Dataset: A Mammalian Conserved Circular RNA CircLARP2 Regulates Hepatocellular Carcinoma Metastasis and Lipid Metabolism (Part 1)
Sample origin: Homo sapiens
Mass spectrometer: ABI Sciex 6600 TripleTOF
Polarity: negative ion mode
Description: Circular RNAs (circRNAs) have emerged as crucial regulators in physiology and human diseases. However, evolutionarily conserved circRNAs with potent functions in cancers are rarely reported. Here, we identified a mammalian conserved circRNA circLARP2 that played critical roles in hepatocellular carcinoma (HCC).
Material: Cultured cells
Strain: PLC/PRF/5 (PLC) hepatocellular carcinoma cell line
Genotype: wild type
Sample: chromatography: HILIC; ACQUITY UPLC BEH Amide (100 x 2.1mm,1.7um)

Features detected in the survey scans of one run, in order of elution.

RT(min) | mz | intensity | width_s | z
7.76 | 246.967 | 1.3e3 | 5 | -
7.76 | 611.146 | 1.3e3 | 4 | -
7.76 | 344.108 | 1.2e3 | 8 | -
7.76 | 527.113 | 1.0e3 | 10 | -
7.77 | 489.054 | 4.3e3 | 4 | -
7.77 | 580.054 | 3.4e3 | 7 | -
7.77 | 573.055 | 3.0e3 | 6 | -
7.77 | 718.093 | 2.4e3 | 4 | -
7.77 | 582.057 | 1.8e3 | 8 | -
7.77 | 544.044 | 1.5e3 | 4 | -
7.77 | 532.027 | 1.3e3 | 12 | -
7.77 | 241.046 | 1.3e3 | 8 | -
7.77 | 150.980 | 1.2e3 | 8 | -
7.77 | 750.214 | 1.1e3 | 4 | -
7.78 | 583.059 | 4.3e3 | 5 | -
7.78 | 141.016 | 3.4e3 | 19 | -
7.78 | 581.042 | 2.2e3 | 11 | -
7.78 | 568.066 | 2.0e3 | 8 | 1
7.78 | 469.541 | 1.5e3 | 4 | -
7.78 | 979.121 | 1.3e3 | 5 | -
7.78 | 173.010 | 1.2e3 | 8 | -
7.78 | 431.038 | 1.2e3 | 5 | -
7.78 | 458.086 | 1.2e3 | 7 | -
7.78 | 421.074 | 1.2e3 | 4 | -
7.80 | 429.020 | 3.3e3 | 7 | -
7.80 | 510.096 | 2.3e3 | 5 | -
7.80 | 659.111 | 1.9e3 | 6 | 1
7.80 | 541.052 | 1.3e3 | 8 | -
7.80 | 358.948 | 1.0e3 | 6 | -
7.80 | 138.020 | 1.0e3 | 11 | -
7.81 | 519.047 | 5.2e3 | 4 | -
7.81 | 463.165 | 3.8e3 | 5 | -
7.81 | 370.055 | 2.1e3 | 5 | -
7.81 | 527.997 | 1.4e3 | 6 | -
7.82 | 226.942 | 7.2e3 | 5 | -
7.82 | 491.009 | 4.5e3 | 6 | 1
7.82 | 196.012 | 3.0e3 | 4 | -
7.82 | 260.029 | 2.4e3 | 8 | -
7.82 | 448.003 | 1.8e3 | 11 | -
7.82 | 439.981 | 1.8e3 | 7 | -
7.82 | 128.035 | 1.7e3 | 9 | -
7.82 | 257.077 | 1.6e3 | 4 | -
7.82 | 617.136 | 1.5e3 | 4 | -
7.82 | 486.968 | 1.1e3 | 5 | -
7.83 | 148.965 | 8.5e3 | 5 | 1
7.83 | 244.954 | 4.0e3 | 6 | -
7.83 | 338.985 | 3.7e3 | 6 | -
7.83 | 205.035 | 3.0e3 | 10 | -
7.83 | 336.974 | 3.0e3 | 3 | -
7.83 | 156.936 | 2.9e3 | 6 | -
7.83 | 629.051 | 2.7e3 | 4 | -
7.83 | 167.981 | 2.2e3 | 6 | -
7.83 | 146.046 | 1.7e3 | 11 | -
7.83 | 431.143 | 1.6e3 | 4 | -
7.83 | 443.070 | 1.5e3 | 4 | -
7.83 | 406.051 | 1.4e3 | 7 | -
7.83 | 514.041 | 1.3e3 | 5 | -
7.83 | 396.993 | 1.2e3 | 13 | -
7.83 | 248.970 | 1.0e3 | 6 | -
7.83 | 411.012 | 1.0e3 | 5 | -
7.84 | 334.956 | 9.6e3 | 6 | 1
7.84 | 243.060 | 3.2e3 | 4 | -
7.84 | 246.941 | 2.7e3 | 5 | -
7.84 | 438.014 | 2.0e3 | 5 | -
7.84 | 522.041 | 2.0e3 | 6 | -
7.84 | 406.045 | 1.5e3 | 8 | -
7.84 | 332.018 | 1.2e3 | 8 | -
7.85 | 513.098 | 3.6e3 | 5 | 1
7.85 | 562.067 | 2.9e3 | 6 | -
7.85 | 497.000 | 2.0e3 | 5 | -
7.85 | 742.129 | 1.5e3 | 4 | -
7.85 | 783.160 | 1.2e3 | 4 | -
7.87 | 604.923 | 5.8e3 | 6 | -
7.87 | 592.026 | 5.1e3 | 4 | -
7.87 | 338.062 | 5.0e3 | 5 | -
7.87 | 370.933 | 3.6e3 | 4 | -
7.87 | 513.092 | 3.5e3 | 7 | 1
7.87 | 650.085 | 3.0e3 | 4 | 1
7.87 | 626.911 | 2.7e3 | 5 | -
7.87 | 376.131 | 2.2e3 | 6 | -
7.87 | 658.089 | 1.3e3 | 4 | -
7.87 | 520.052 | 1.3e3 | 8 | -
7.87 | 373.044 | 1.2e3 | 6 | -
7.88 | 247.057 | 9.4e3 | 4 | -
7.88 | 550.996 | 5.8e3 | 4 | 1
7.88 | 796.062 | 4.1e3 | 4 | 1
7.88 | 312.948 | 3.6e3 | 7 | -
7.88 | 457.011 | 1.7e3 | 7 | -
7.88 | 580.069 | 1.6e3 | 5 | -
7.88 | 240.548 | 1.5e3 | 4 | -
7.88 | 132.030 | 1.5e3 | 4 | -
7.88 | 314.099 | 1.3e3 | 4 | -
7.88 | 717.995 | 1.2e3 | 4 | -
7.89 | 173.008 | 5.5e3 | 10 | -
7.89 | 359.030 | 4.6e3 | 7 | -
7.89 | 504.082 | 3.4e3 | 6 | -
7.89 | 332.924 | 2.4e3 | 7 | -
7.89 | 371.030 | 1.9e3 | 4 | -
7.89 | 460.966 | 1.5e3 | 7 | -
7.89 | 739.977 | 1.1e3 | 4 | -
7.89 | 192.991 | 1.1e3 | 6 | -
7.90 | 211.000 | 4.4e3 | 11 | -
7.90 | 318.090 | 2.1e3 | 4 | -
7.90 | 362.120 | 1.6e3 | 4 | -
7.90 | 446.943 | 1.5e3 | 5 | -
7.90 | 391.047 | 1.3e3 | 5 | -
7.90 | 581.010 | 1.3e3 | 3 | -
7.90 | 602.115 | 1.1e3 | 5 | -
7.91 | 289.032 | 5.3e3 | 8 | -
7.91 | 578.021 | 4.0e3 | 5 | -
7.91 | 515.077 | 3.0e3 | 3 | -
7.91 | 217.002 | 2.7e3 | 20 | -
7.91 | 272.958 | 1.9e3 | 9 | -
7.91 | 486.042 | 1.6e3 | 7 | -
7.91 | 293.995 | 1.2e3 | 5 | -
7.91 | 716.953 | 1.1e3 | 4 | -
7.92 | 154.975 | 2.6e3 | 6 | -
7.92 | 694.979 | 2.2e3 | 5 | -
7.92 | 499.017 | 1.9e3 | 5 | -
7.92 | 445.015 | 1.9e3 | 8 | -
7.92 | 322.042 | 1.8e3 | 10 | -
7.92 | 171.137 | 1.4e3 | 7 | -
7.92 | 807.985 | 1.2e3 | 5 | -
7.92 | 828.985 | 1.0e3 | 7 | -
7.93 | 535.039 | 7.4e3 | 8 | -
7.93 | 482.958 | 5.1e3 | 5 | 1
7.93 | 807.000 | 3.9e3 | 7 | -
7.93 | 444.946 | 1.9e3 | 5 | -
7.93 | 709.030 | 1.3e3 | 5 | -
7.93 | 638.062 | 1.0e3 | 3 | -
7.93 | 502.927 | 1.0e3 | 5 | -
7.94 | 604.068 | 8.4e3 | 4 | -
7.94 | 424.979 | 5.3e3 | 5 | -
7.94 | 462.962 | 3.2e3 | 6 | -
7.94 | 332.919 | 2.1e3 | 6 | -
7.94 | 362.052 | 1.7e3 | 3 | -
7.94 | 147.031 | 1.7e3 | 6 | -
7.94 | 393.010 | 1.1e3 | 4 | -
7.94 | 131.085 | 1.0e3 | 4 | -
7.95 | 308.979 | 3.2e3 | 11 | -
7.95 | 348.103 | 2.8e3 | 4 | -
7.95 | 567.052 | 2.7e3 | 8 | -
7.95 | 305.015 | 1.9e3 | 5 | -
7.95 | 522.033 | 1.2e3 | 6 | -
7.97 | 192.022 | 5.9e3 | 8 | -
7.97 | 522.954 | 3.6e3 | 4 | -
7.97 | 173.108 | 2.4e3 | 9 | -
7.97 | 387.030 | 1.7e3 | 5 | -
7.97 | 603.011 | 1.5e3 | 8 | -
7.97 | 640.147 | 1.1e3 | 4 | -
7.98 | 319.039 | 3.7e3 | 6 | -
7.98 | 154.065 | 3.5e3 | 11 | -
7.98 | 400.978 | 2.9e3 | 6 | -
7.98 | 398.020 | 2.0e3 | 8 | -
7.98 | 444.954 | 1.7e3 | 4 | -
7.98 | 486.036 | 1.3e3 | 3 | -
7.98 | 604.168 | 1.3e3 | 9 | -
7.98 | 184.035 | 1.1e3 | 4 | -
7.98 | 416.966 | 1.0e3 | 3 | -
7.99 | 384.986 | 6.0e3 | 8 | -
7.99 | 296.984 | 5.3e3 | 5 | -
7.99 | 634.082 | 4.9e3 | 5 | -
7.99 | 401.018 | 4.0e3 | 5 | -
7.99 | 503.010 | 3.7e3 | 3 | -
7.99 | 271.997 | 3.4e3 | 6 | -
7.99 | 260.024 | 2.3e3 | 6 | -
7.99 | 178.886 | 1.9e3 | 7 | -
7.99 | 671.004 | 1.5e3 | 3 | -
7.99 | 706.992 | 1.1e3 | 6 | -
8.00 | 608.086 | 6.8e3 | 6 | -
8.00 | 319.044 | 5.0e3 | 9 | -
8.00 | 133.015 | 4.5e3 | 3 | -
8.00 | 254.913 | 2.1e3 | 4 | -
8.00 | 685.163 | 1.5e3 | 6 | -
8.00 | 218.950 | 1.5e3 | 5 | -
8.00 | 399.991 | 1.3e3 | 7 | -
8.01 | 610.112 | 6.7e3 | 8 | 1
8.01 | 221.060 | 4.9e3 | 25 | -
8.01 | 295.989 | 2.5e3 | 6 | -
8.01 | 378.981 | 1.4e3 | 6 | -
8.01 | 435.999 | 1.4e3 | 5 | -
8.03 | 620.052 | 6.7e3 | 5 | -
8.03 | 174.946 | 3.6e3 | 9 | -
8.03 | 586.998 | 3.2e3 | 6 | -
8.03 | 578.202 | 2.7e3 | 4 | -
8.03 | 960.374 | 2.0e3 | 3 | -
8.03 | 254.990 | 2.0e3 | 5 | -
8.03 | 583.117 | 2.0e3 | 7 | -
8.03 | 198.999 | 1.2e3 | 9 | -
8.04 | 601.011 | 5.1e3 | 3 | -
8.04 | 618.045 | 2.8e3 | 3 | -
8.04 | 184.036 | 1.6e3 | 7 | -
8.04 | 421.000 | 1.2e3 | 7 | -
8.04 | 324.029 | 1.2e3 | 7 | -
8.04 | 586.014 | 1.2e3 | 3 | -
8.05 | 273.000 | 4.7e3 | 4 | -
8.05 | 418.030 | 3.3e3 | 3 | -
8.05 | 588.080 | 1.8e3 | 5 | -
8.05 | 554.134 | 1.2e3 | 3 | -
8.05 | 196.894 | 1.2e3 | 10 | -
